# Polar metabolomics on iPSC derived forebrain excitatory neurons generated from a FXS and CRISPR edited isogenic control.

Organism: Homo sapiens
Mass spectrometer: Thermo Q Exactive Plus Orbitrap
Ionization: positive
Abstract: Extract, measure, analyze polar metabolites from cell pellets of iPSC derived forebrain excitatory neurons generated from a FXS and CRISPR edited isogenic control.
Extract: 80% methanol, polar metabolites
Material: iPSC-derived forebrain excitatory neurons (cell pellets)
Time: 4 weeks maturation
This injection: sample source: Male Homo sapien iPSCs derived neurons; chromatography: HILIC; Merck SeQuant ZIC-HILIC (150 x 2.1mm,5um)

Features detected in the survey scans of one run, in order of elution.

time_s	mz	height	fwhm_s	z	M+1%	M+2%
134	292.175	2.3e5	7	-	-	-
134	290.159	1.9e5	7	-	-	-
134	209.117	1.9e5	18	-	-	-
134	333.188	1.6e5	11	-	-	-
134	83.050	1.4e5	9	-	-	-
135	179.107	3.7e5	20	-	-	-
135	183.102	3.5e5	30	-	-	-
135	408.187	3.0e5	10	-	-	-
135	155.107	3.0e5	23	-	-	-
135	141.091	2.7e5	23	-	-	-
135	131.070	2.1e5	24	-	-	-
135	694.421	2.0e5	11	2	49	-
135	240.144	2.0e5	11	-	-	-
135	229.143	1.8e5	19	-	-	-
135	125.060	1.7e5	11	-	-	-
135	223.133	1.7e5	21	-	-	-
135	217.122	1.5e5	19	-	-	-
135	243.159	1.5e5	9	-	-	-
135	324.202	1.4e5	10	-	-	-
135	219.101	1.4e5	18	-	-	-
135	493.129	1.4e5	17	-	-	-
135	650.897	1.3e5	10	-	-	-
135	285.094	1.2e5	10	-	-	-
135	780.588	1.1e5	10	-	-	-
135	241.143	1.1e5	16	-	-	-
135	213.148	8.7e4	9	-	-	-
135	787.666	8.2e4	13	-	-	-
136	169.086	4.8e5	9	-	-	-
136	494.324	4.7e5	11	1	32	-
136	564.359	3.6e5	10	-	-	-
136	109.065	2.6e5	20	-	-	-
136	144.102	2.6e5	14	-	-	-
136	220.133	2.1e5	20	-	-	-
136	630.618	1.8e5	23	-	-	-
136	197.117	1.7e5	16	-	-	-
136	502.498	1.7e5	11	-	-	-
136	271.154	1.5e5	10	-	-	-
136	314.217	1.4e5	9	-	-	-
136	628.884	1.2e5	7	-	-	-
136	518.493	9.9e4	19	-	-	-
